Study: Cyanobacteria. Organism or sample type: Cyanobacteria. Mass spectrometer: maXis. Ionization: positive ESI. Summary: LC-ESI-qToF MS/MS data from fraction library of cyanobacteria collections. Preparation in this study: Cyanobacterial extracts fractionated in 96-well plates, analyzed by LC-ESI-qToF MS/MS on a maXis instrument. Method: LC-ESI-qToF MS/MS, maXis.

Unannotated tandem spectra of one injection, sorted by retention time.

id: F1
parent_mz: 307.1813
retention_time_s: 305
mz: [207.100, 288.231, 247.131, 178.095, 266.208, 249.184, 289.186, 231.172, 148.083, 289.230, 290.182, 117.070, 208.103, 219.099, 248.130, 211.064, 305.142, 166.035, 261.141, 147.077, 175.104, 267.220, 133.105, 135.075, 305.240, 109.042, 231.135, 125.089]
relInt: [100, 68, 42, 24, 19, 15, 14, 13, 13, 12, 12, 12, 12, 12, 12, 9, 8, 8, 8, 7, 7, 7, 7, 7, 7, 7, 7, 7]

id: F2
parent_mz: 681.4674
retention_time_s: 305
mz: [376.246, 377.248, 378.262, 328.224, 329.227, 394.260, 244.734, 379.259, 375.898, 395.195, 234.181, 234.225, 334.249, 308.300, 229.076]
relInt: [100, 26, 14, 9, 5, 4, 4, 4, 4, 4, 4, 4, 3, 3, 3]

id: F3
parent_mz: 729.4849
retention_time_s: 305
mz: [376.246, 377.248, 378.260, 422.288, 379.263, 234.183, 375.240]
relInt: [100, 27, 26, 5, 5, 5, 4]

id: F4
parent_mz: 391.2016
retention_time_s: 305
mz: [357.205, 305.136, 151.036, 353.102, 125.107, 369.159, 145.114, 333.163, 291.135, 137.051, 191.101, 251.051, 264.196, 229.124, 329.150, 126.888, 153.061, 260.174, 389.050, 139.070, 172.070, 207.097, 247.133, 263.052, 265.070, 267.057, 376.252, 182.995]
relInt: [100, 89, 71, 56, 55, 52, 51, 51, 49, 45, 44, 44, 43, 42, 42, 41, 41, 40, 40, 39, 39, 39, 39, 39, 39, 39, 39, 38]

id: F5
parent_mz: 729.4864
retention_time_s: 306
mz: [376.245, 377.248, 378.258, 379.263, 374.230, 234.180, 378.302]
relInt: [100, 22, 17, 6, 5, 5, 3]

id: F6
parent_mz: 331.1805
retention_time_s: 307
mz: [244.144, 203.104, 285.148, 204.108, 286.148, 229.084, 246.149, 329.230, 328.218, 261.148, 243.135, 177.088, 329.166, 313.181, 245.148, 273.181, 193.131, 132.094, 138.015, 167.071, 271.197, 209.040, 134.073, 175.112, 244.195, 193.089, 285.343, 232.932]
relInt: [100, 81, 26, 24, 22, 22, 20, 20, 19, 17, 15, 13, 12, 11, 11, 11, 11, 10, 10, 10, 9, 9, 9, 9, 9, 8, 8, 8]

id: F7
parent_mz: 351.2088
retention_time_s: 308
mz: [156.101, 174.114, 336.246, 163.151, 351.211, 349.170, 196.808, 147.085, 322.016, 121.066, 213.208, 181.080, 212.200, 58.946, 349.206, 123.119, 133.059, 172.096, 145.100, 153.009, 154.089, 261.180, 263.181, 97.066, 181.158, 311.952, 105.074, 307.141]
relInt: [100, 52, 21, 20, 18, 18, 17, 15, 14, 13, 12, 11, 11, 11, 10, 10, 10, 10, 10, 10, 10, 10, 9, 9, 9, 9, 9, 9]

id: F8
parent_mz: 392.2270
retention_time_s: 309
mz: [334.197, 376.244, 377.249, 390.258, 233.119, 390.226, 262.175, 375.239, 303.197, 191.070, 263.084, 374.223, 357.202, 218.092, 234.184, 335.203, 346.235, 205.088, 266.225, 292.175, 126.093, 199.050, 139.051, 136.037, 207.059, 261.128, 356.389, 237.186]
relInt: [100, 71, 70, 62, 43, 39, 36, 35, 33, 33, 33, 33, 29, 27, 27, 27, 27, 24, 24, 23, 22, 22, 22, 21, 21, 21, 20, 20]

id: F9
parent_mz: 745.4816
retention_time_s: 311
mz: [376.246, 392.239, 377.248, 334.203, 393.242, 378.259, 394.254, 379.269, 374.229, 437.193, 234.183, 335.199, 395.254, 375.233, 438.208, 358.230, 181.040, 376.122, 331.721, 350.195, 438.148, 262.207, 269.055, 361.726, 304.201, 314.185, 392.312, 227.065]
relInt: [100, 54, 33, 15, 13, 7, 7, 6, 5, 5, 5, 5, 4, 4, 4, 4, 4, 4, 4, 4, 4, 3, 3, 3, 3, 3, 3, 3]

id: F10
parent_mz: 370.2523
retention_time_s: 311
mz: [212.200, 354.263, 172.098, 156.100, 213.203, 181.159, 142.120, 370.253, 174.114, 126.088, 107.087, 128.109, 93.865, 123.118, 190.108, 232.159, 125.099, 93.070, 212.140, 236.066, 319.122, 138.088, 156.134, 208.069, 277.176, 350.277, 138.067, 168.140]
relInt: [100, 60, 53, 49, 23, 20, 20, 17, 15, 13, 12, 10, 10, 10, 10, 10, 10, 9, 9, 9, 9, 8, 8, 8, 8, 8, 8, 8]

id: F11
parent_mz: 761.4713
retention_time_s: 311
mz: [392.239, 393.240, 358.244, 376.247, 334.198, 394.254, 303.186, 422.285, 375.239, 264.193, 373.298, 176.069, 248.171, 408.213, 104.060, 232.167, 374.237, 421.234, 263.197, 396.250, 553.997, 199.065, 557.920, 181.048, 192.104, 379.271, 335.208, 746.321]
relInt: [100, 19, 14, 12, 11, 10, 9, 9, 8, 8, 7, 7, 7, 7, 7, 7, 7, 7, 7, 7, 6, 6, 6, 6, 6, 6, 6, 6]

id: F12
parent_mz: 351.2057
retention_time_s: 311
mz: [156.101, 174.113, 212.202, 163.146, 107.088, 344.186, 165.088, 110.094, 121.104, 242.141, 313.124, 336.243, 349.195, 91.054, 206.096, 321.145, 119.084, 125.091, 172.098, 213.202, 156.062, 325.206, 97.103, 112.075, 157.108, 214.031, 299.198, 307.134]
relInt: [100, 69, 44, 20, 16, 15, 15, 14, 14, 14, 14, 13, 13, 13, 12, 12, 12, 12, 12, 12, 12, 12, 11, 11, 11, 11, 11, 11]

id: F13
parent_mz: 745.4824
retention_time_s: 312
mz: [376.246, 392.241, 377.250, 393.243, 334.200, 374.229, 394.254, 378.259]
relInt: [100, 68, 19, 14, 8, 6, 5, 4]

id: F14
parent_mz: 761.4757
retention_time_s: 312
mz: [392.240, 393.245, 334.196, 375.240, 394.249, 262.177, 278.169, 335.199, 376.238, 392.342, 192.097, 304.021, 157.101, 263.177, 304.191, 70.948, 301.116, 377.265, 136.042, 178.082, 358.246, 180.093, 364.248, 444.157, 179.080, 235.168, 336.202, 410.245]
relInt: [100, 28, 13, 7, 7, 6, 6, 5, 4, 4, 4, 4, 4, 4, 4, 4, 4, 4, 4, 4, 3, 3, 3, 3, 3, 3, 3, 3]

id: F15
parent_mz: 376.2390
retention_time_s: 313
mz: [374.232, 234.182, 225.987, 374.289, 356.270, 371.809, 232.903, 149.091, 274.994, 158.842, 234.284, 341.232, 348.261, 143.134, 181.123, 157.099, 189.112, 193.110, 223.064, 189.087, 220.926, 259.123, 262.105, 334.184, 369.731, 235.217, 358.253, 358.950]
relInt: [100, 25, 12, 12, 12, 10, 10, 10, 9, 9, 8, 8, 8, 8, 8, 8, 8, 8, 8, 8, 8, 8, 8, 8, 8, 7, 7, 7]

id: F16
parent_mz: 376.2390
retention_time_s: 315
mz: [374.231, 234.179, 355.271, 315.140, 313.220, 147.085, 205.034, 235.138, 374.727, 102.098, 158.113, 196.091, 261.161, 263.014, 314.320, 87.964, 181.048, 263.893, 298.012, 207.069, 156.142, 273.751, 361.976, 133.109, 177.114, 259.136, 357.266, 174.107]
relInt: [100, 19, 18, 16, 11, 11, 11, 11, 11, 11, 10, 10, 10, 10, 10, 9, 9, 9, 9, 9, 9, 9, 9, 9, 9, 9, 9, 8]

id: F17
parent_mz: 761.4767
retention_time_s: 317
mz: [392.240, 393.244, 334.199, 394.248, 262.177, 192.101, 278.175, 376.244]
relInt: [100, 25, 12, 8, 5, 4, 3, 3]

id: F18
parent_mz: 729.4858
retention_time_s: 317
mz: [376.245, 392.239, 377.251, 375.229, 393.242, 374.233, 234.180, 334.200, 378.256, 379.304, 445.516, 262.170, 335.203, 375.991, 375.169, 379.264, 180.820, 266.005, 322.205]
relInt: [100, 27, 20, 9, 9, 7, 7, 6, 6, 4, 4, 4, 4, 4, 3, 3, 3, 3, 3]

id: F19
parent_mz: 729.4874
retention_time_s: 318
mz: [376.245, 377.249, 392.238, 374.230, 378.257, 234.182, 375.238, 360.228, 393.247, 192.094]
relInt: [100, 31, 25, 13, 5, 5, 4, 3, 3, 3]

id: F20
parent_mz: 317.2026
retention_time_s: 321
mz: [299.196, 285.180, 300.202, 161.092, 224.090, 285.125, 209.098, 203.064, 232.150, 248.136, 271.158, 149.135, 105.076, 223.150, 270.919, 109.103, 165.080, 137.105, 241.197, 286.191, 212.198, 313.099, 165.129, 228.068, 314.775, 315.225, 301.185]
relInt: [100, 41, 38, 25, 23, 18, 16, 15, 15, 15, 15, 15, 14, 14, 14, 14, 14, 13, 13, 13, 13, 13, 13, 13, 12, 12, 11]

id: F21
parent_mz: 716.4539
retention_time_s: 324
mz: [376.246, 377.249, 364.250, 365.228, 364.225, 379.259, 365.274, 408.191, 475.166, 203.036, 351.188, 321.131, 376.080, 471.991, 367.144, 455.788, 305.170, 339.172, 387.063, 364.989, 348.160, 362.235, 379.760, 713.501, 621.941, 671.959, 200.959, 363.216]
relInt: [100, 51, 13, 13, 10, 9, 8, 7, 7, 7, 7, 7, 7, 7, 6, 6, 6, 6, 6, 6, 6, 6, 6, 6, 6, 6, 5, 5]

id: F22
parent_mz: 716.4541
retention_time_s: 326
mz: [376.246, 377.248, 378.261, 365.228, 189.174, 504.245, 374.228, 363.220, 223.088, 655.194, 667.457, 364.221, 227.023, 364.249, 593.233, 223.138, 234.192, 374.205, 431.128]
relInt: [100, 23, 17, 11, 9, 8, 8, 7, 7, 6, 6, 6, 6, 6, 6, 5, 5, 5, 5]

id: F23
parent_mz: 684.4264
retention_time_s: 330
mz: [376.245, 377.247, 392.241, 378.249, 164.924, 394.255, 257.050, 199.034, 254.104, 234.186, 279.973, 393.247, 395.223]
relInt: [100, 13, 11, 6, 4, 4, 4, 3, 3, 3, 3, 3, 3]

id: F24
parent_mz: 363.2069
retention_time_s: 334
mz: [158.967, 325.173, 167.066, 246.159, 295.112, 167.001, 196.105, 323.121, 95.860, 341.136, 307.155, 109.103, 155.099, 229.085, 302.080, 302.105, 325.135, 202.013, 313.170, 244.041, 290.739, 324.142, 158.005, 169.096, 239.091, 288.125, 302.198, 119.086]
relInt: [100, 80, 79, 74, 71, 70, 70, 70, 67, 67, 66, 63, 63, 63, 63, 63, 63, 61, 61, 60, 60, 60, 59, 59, 59, 59, 59, 57]

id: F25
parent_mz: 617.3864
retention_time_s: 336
mz: [331.186, 333.203, 334.210, 313.174, 377.249, 376.245, 332.185, 257.112, 217.080, 329.168, 263.129, 311.163, 175.038, 307.159, 278.149, 258.108, 75.004, 351.171, 390.226, 247.162, 307.117, 246.162, 181.126, 315.167, 349.204, 183.143, 204.103, 229.121]
relInt: [100, 79, 28, 21, 19, 18, 18, 16, 13, 13, 12, 11, 10, 10, 9, 9, 9, 8, 8, 8, 8, 8, 8, 8, 8, 8, 8, 8]

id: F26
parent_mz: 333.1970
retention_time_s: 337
mz: [246.159, 278.145, 313.175, 205.118, 245.114, 257.109, 331.186, 315.193, 247.165, 331.170, 183.146, 263.161, 206.127, 205.841, 159.000, 241.018, 245.142, 302.700, 283.123, 177.130, 203.064, 206.089, 223.124, 261.177, 207.094, 258.123, 191.101, 209.112]
relInt: [100, 13, 11, 10, 8, 8, 7, 7, 7, 6, 5, 5, 5, 5, 5, 5, 5, 4, 4, 4, 4, 4, 4, 4, 4, 4, 4, 4]

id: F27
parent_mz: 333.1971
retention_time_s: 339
mz: [246.160, 247.164, 287.162, 205.120, 207.098, 278.149, 313.171, 331.186, 257.112]
relInt: [100, 14, 11, 7, 5, 5, 3, 3, 3]

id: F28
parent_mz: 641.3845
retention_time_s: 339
mz: [333.204, 376.246, 355.183, 334.205, 331.186, 356.183, 268.142, 285.143, 246.158, 377.246, 332.186, 639.391, 309.145, 315.194, 287.160, 228.014, 522.258, 227.101, 73.060, 261.064, 314.196, 211.065, 131.004, 229.083, 325.169, 119.963, 207.095, 228.125]
relInt: [100, 97, 60, 38, 26, 20, 19, 13, 13, 13, 13, 11, 11, 11, 11, 9, 9, 8, 8, 8, 8, 7, 7, 7, 7, 7, 7, 7]

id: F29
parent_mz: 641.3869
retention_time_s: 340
mz: [333.204, 376.245, 355.187, 246.160, 331.186, 334.208, 207.099, 337.176, 315.193, 267.130, 332.192, 356.192, 377.250, 313.181, 206.123, 268.138, 187.070, 309.203, 639.383, 208.102, 229.079, 335.209, 243.770, 269.156, 325.177, 316.207, 238.045, 435.312]
relInt: [100, 58, 56, 30, 29, 19, 16, 15, 15, 12, 11, 10, 10, 9, 9, 8, 7, 7, 7, 6, 6, 6, 6, 6, 6, 5, 5, 5]

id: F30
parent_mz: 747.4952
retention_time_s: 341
mz: [376.246, 392.241, 394.256, 377.249, 378.253, 390.222, 393.240, 461.216, 436.268, 346.239, 278.167, 348.217, 325.260, 438.192, 349.234, 436.209, 375.223, 351.213, 377.161, 747.506, 335.189, 229.202, 381.228, 439.195, 185.144, 250.182, 350.197, 556.267]
relInt: [100, 95, 32, 29, 29, 16, 16, 15, 14, 14, 11, 10, 10, 9, 9, 8, 8, 8, 8, 7, 7, 7, 7, 7, 7, 7, 7, 7]

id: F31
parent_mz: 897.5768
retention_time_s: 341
mz: [325.168, 611.385, 229.076, 211.064, 343.180, 307.158, 331.184, 612.385, 383.174, 479.266, 225.079, 247.086, 308.159, 326.169, 230.080, 199.062, 344.178, 617.392, 313.172, 497.274, 593.383, 613.389, 241.079, 289.155, 575.356, 341.158, 217.071, 309.167]
relInt: [100, 100, 74, 65, 49, 47, 43, 37, 33, 25, 22, 20, 18, 18, 18, 17, 16, 16, 15, 14, 14, 14, 12, 12, 10, 10, 10, 10]

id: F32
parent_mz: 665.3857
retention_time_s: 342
mz: [376.246, 355.186, 377.250, 381.224, 378.257, 356.188, 382.225, 337.172, 230.082, 394.249, 309.208, 227.101, 309.148, 663.396, 229.080, 228.103, 267.132, 333.200, 338.177, 363.217, 291.194, 196.127, 269.145, 268.140, 234.186, 288.138]
relInt: [100, 51, 45, 36, 13, 11, 11, 7, 5, 5, 5, 5, 5, 4, 4, 4, 4, 4, 4, 3, 3, 3, 3, 3, 3, 3]

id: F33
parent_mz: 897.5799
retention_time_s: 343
mz: [611.381, 211.064, 325.168, 307.159, 383.174, 229.075, 343.179, 479.270, 247.085, 326.168, 480.268, 612.389, 331.184, 308.165, 229.107, 212.069, 613.390, 384.174, 239.059, 225.079, 497.289, 244.104, 575.362, 199.061, 230.079, 309.171, 295.156, 371.177]
relInt: [100, 95, 91, 89, 35, 33, 29, 28, 25, 24, 23, 23, 18, 18, 17, 16, 16, 15, 15, 13, 13, 12, 11, 11, 11, 11, 11, 11]

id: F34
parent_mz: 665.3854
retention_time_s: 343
mz: [376.246, 355.184, 381.223, 377.248, 337.174, 378.254, 268.139, 356.183, 257.110, 382.226, 229.078, 230.095, 379.203, 217.082, 227.101, 229.112, 173.055, 187.071, 395.260, 300.143, 394.252]
relInt: [100, 43, 22, 18, 9, 8, 7, 6, 6, 6, 6, 5, 4, 4, 4, 4, 4, 3, 3, 3, 3]

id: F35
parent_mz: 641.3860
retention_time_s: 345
mz: [333.203, 376.245, 287.161, 334.207, 207.100, 315.193, 355.188, 331.185, 247.130, 206.126, 377.248, 229.079, 223.127, 316.199, 208.105, 246.158]
relInt: [100, 23, 17, 17, 17, 14, 13, 8, 7, 7, 5, 5, 4, 4, 3, 3]

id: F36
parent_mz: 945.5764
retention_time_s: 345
mz: [331.156, 349.168, 367.179, 211.064, 355.186, 337.173, 350.173, 503.264, 343.179, 291.126, 623.356, 307.158, 309.134, 229.076, 354.168, 635.384, 332.163, 223.062, 599.362, 325.169, 241.073, 368.180, 617.375, 217.080, 395.170, 383.179, 665.405, 251.097]
relInt: [100, 87, 40, 29, 24, 23, 21, 18, 18, 18, 16, 15, 15, 15, 14, 14, 14, 14, 13, 13, 12, 12, 12, 12, 11, 11, 11, 11]

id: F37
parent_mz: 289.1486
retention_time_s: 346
mz: [289.153, 287.162, 233.092, 141.092, 275.197, 145.097, 255.170, 74.893, 251.201, 217.080, 222.193, 134.117, 189.133, 213.144, 181.107, 274.185, 287.118, 125.093, 155.110, 157.090, 199.062, 143.083, 201.159, 269.211, 233.189, 229.079, 258.111, 271.141]
relInt: [100, 28, 11, 10, 9, 8, 8, 8, 7, 6, 6, 5, 5, 5, 5, 5, 5, 5, 5, 5, 5, 5, 5, 5, 5, 5, 5, 5]

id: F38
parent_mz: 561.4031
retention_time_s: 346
mz: [275.199, 251.201, 276.202, 239.183, 389.303, 291.192, 217.159, 525.395, 543.400, 429.292, 527.407, 294.212, 269.207, 544.405, 235.165, 205.193, 293.212, 149.129, 430.300, 215.179, 221.153, 147.113, 95.084, 257.186, 334.277, 263.206, 407.318, 252.206]
relInt: [100, 44, 29, 28, 26, 24, 24, 20, 20, 20, 20, 19, 18, 18, 18, 17, 16, 15, 15, 15, 15, 14, 14, 13, 13, 12, 12, 12]

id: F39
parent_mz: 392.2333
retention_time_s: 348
mz: [346.233, 324.253, 235.137, 136.035, 262.173, 351.215, 153.057, 334.202, 352.211, 348.177, 349.167, 307.186, 196.097, 142.085, 390.261, 355.253, 390.327, 197.086, 232.168, 257.188, 275.247, 282.162, 357.223, 110.038, 126.086, 208.099, 277.212, 347.188]
relInt: [100, 49, 34, 32, 32, 32, 30, 30, 28, 27, 26, 25, 24, 23, 23, 22, 22, 22, 22, 20, 20, 20, 20, 19, 19, 19, 19, 19]

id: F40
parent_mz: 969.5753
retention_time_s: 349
mz: [349.166, 331.157, 371.163, 355.188, 269.108, 251.096, 367.179, 663.378, 332.162, 665.395, 291.124, 503.269, 287.117, 351.176, 623.361, 515.268, 229.076, 687.381, 285.110, 641.381, 350.172, 463.245, 247.083, 543.296, 223.061, 317.138, 337.173, 373.165]
relInt: [100, 61, 48, 46, 40, 39, 37, 32, 27, 24, 23, 22, 22, 22, 21, 21, 20, 20, 19, 18, 18, 17, 17, 17, 16, 16, 16, 15]

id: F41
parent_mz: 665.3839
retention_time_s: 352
mz: [355.186, 357.204, 337.175, 376.245, 333.203, 315.190, 339.197, 381.221, 379.191, 311.157, 358.207, 357.141, 247.129, 338.184, 663.347, 363.215, 328.169, 377.253, 356.183, 269.113, 341.207, 305.692, 515.254, 614.813, 328.224, 380.209, 257.117, 287.155]
relInt: [100, 77, 34, 33, 31, 21, 19, 19, 17, 17, 16, 16, 15, 15, 14, 13, 12, 12, 11, 10, 10, 9, 8, 8, 8, 8, 7, 7]

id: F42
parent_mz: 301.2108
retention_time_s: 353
mz: [299.199, 171.116, 183.117, 119.084, 187.144, 231.136, 185.133, 157.106, 109.100, 133.099, 221.151, 121.099, 235.169, 134.865, 195.114, 283.200, 129.069, 117.068, 91.021, 128.063, 205.125, 223.140, 284.316, 135.116, 201.162, 167.107, 202.106, 227.143]
relInt: [100, 59, 44, 39, 37, 34, 33, 33, 31, 31, 30, 29, 28, 27, 25, 25, 25, 25, 24, 23, 22, 22, 22, 21, 21, 21, 21, 21]

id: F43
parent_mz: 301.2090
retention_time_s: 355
mz: [299.198, 145.104, 283.203, 265.194, 117.067, 167.106, 159.115, 188.151, 187.150, 217.121, 173.134, 281.192, 185.133, 119.084, 287.142, 147.969, 207.957, 141.062, 241.058, 176.979, 150.052, 161.092, 195.114, 198.966, 254.250, 261.193, 264.157, 95.089]
relInt: [100, 97, 89, 83, 79, 75, 72, 67, 64, 61, 60, 58, 53, 52, 50, 49, 47, 46, 46, 45, 44, 44, 44, 44, 44, 44, 44, 43]

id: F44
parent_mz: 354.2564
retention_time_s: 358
mz: [156.102, 174.114, 271.129, 163.148, 212.201, 230.128, 311.161, 269.117, 301.218, 240.108, 331.302, 109.103, 229.079, 262.162, 337.100, 312.141, 150.063, 325.168, 279.198, 213.211, 247.129, 336.253, 241.980, 313.291, 216.115, 181.154, 332.131, 121.062]
relInt: [100, 91, 67, 65, 63, 61, 61, 41, 39, 37, 35, 33, 32, 31, 31, 31, 29, 29, 28, 27, 27, 27, 25, 25, 25, 24, 24, 24]

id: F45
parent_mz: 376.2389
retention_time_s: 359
mz: [374.228, 179.066, 317.206, 241.089, 361.249, 235.185, 245.149, 323.661, 333.242, 169.977, 181.153, 211.080, 187.078, 298.098, 115.117, 149.854, 266.216, 281.110, 315.202, 295.194, 351.775, 354.187, 174.021, 212.070, 355.196, 356.194, 187.121, 199.166]
relInt: [100, 68, 50, 49, 49, 48, 45, 44, 44, 43, 43, 43, 42, 42, 41, 41, 41, 41, 40, 39, 39, 39, 38, 38, 38, 38, 37, 37]

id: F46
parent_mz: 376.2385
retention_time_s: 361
mz: [371.155, 246.175, 241.204, 243.950, 159.121, 336.728, 167.017, 281.197, 331.195, 335.246, 373.274, 374.333, 261.190, 297.110, 128.952, 185.136, 356.111, 374.231, 269.819, 296.200, 357.292, 336.983, 367.186, 73.901, 207.098, 212.195, 335.144, 225.102]
relInt: [100, 89, 86, 81, 76, 75, 71, 71, 69, 69, 67, 65, 64, 64, 63, 63, 63, 63, 61, 61, 61, 60, 60, 56, 56, 56, 56, 54]

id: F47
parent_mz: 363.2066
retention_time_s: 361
mz: [361.244, 285.088, 195.011, 211.069, 344.050, 315.163, 188.072, 217.085, 315.191, 299.112, 318.256, 345.169, 158.962, 207.040, 184.144, 183.008, 163.046, 219.098, 247.138, 144.092, 287.155, 142.074, 261.154, 301.157, 323.203, 326.226, 295.061, 299.188]
relInt: [100, 69, 61, 61, 61, 57, 56, 56, 56, 54, 51, 51, 50, 50, 49, 48, 46, 46, 46, 45, 44, 43, 43, 43, 43, 43, 42, 42]

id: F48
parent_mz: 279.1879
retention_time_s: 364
mz: [277.216, 173.132, 209.152, 109.100, 137.132, 135.114, 121.101, 149.135, 259.202, 123.119, 151.148, 195.136, 107.085, 147.119, 177.160, 187.146, 177.131, 163.110, 193.119, 163.148, 93.070, 167.108, 221.157, 95.086, 171.114, 133.100, 261.223, 181.123]
relInt: [100, 63, 52, 50, 50, 49, 48, 42, 39, 37, 36, 35, 35, 33, 31, 31, 28, 28, 26, 24, 22, 22, 22, 21, 21, 21, 21, 20]

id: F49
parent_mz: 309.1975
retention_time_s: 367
mz: [179.068, 207.099, 149.094, 180.071, 208.102, 291.194, 191.142, 151.070, 235.129, 292.197, 177.127, 275.200]
relInt: [100, 41, 13, 8, 6, 5, 4, 4, 4, 3, 3, 3]

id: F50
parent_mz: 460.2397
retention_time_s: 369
mz: [188.103, 211.100, 95.086, 363.225, 201.120, 254.161, 352.240, 165.093, 200.156, 239.026, 340.919, 415.145, 414.168, 366.241, 255.092, 317.181, 336.233, 339.205, 372.192, 426.220, 424.299, 363.113, 440.163, 220.125, 268.165, 381.218, 218.157, 378.097]
relInt: [100, 99, 82, 79, 75, 70, 70, 67, 67, 66, 66, 63, 60, 59, 58, 58, 58, 58, 58, 56, 55, 53, 53, 52, 52, 52, 49, 49]

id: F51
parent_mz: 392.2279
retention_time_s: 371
mz: [390.223, 346.236, 262.177, 347.230, 349.177, 209.127, 183.011, 333.216, 234.182, 309.206, 311.155, 247.097, 375.266, 291.140, 192.106, 267.142, 275.191, 243.099, 286.188, 117.077, 205.040, 235.125, 390.103, 166.059, 155.002, 173.800, 313.142, 323.896]
relInt: [100, 32, 25, 23, 23, 17, 16, 16, 16, 16, 16, 16, 16, 15, 15, 15, 15, 15, 15, 15, 15, 15, 15, 14, 13, 13, 13, 13]
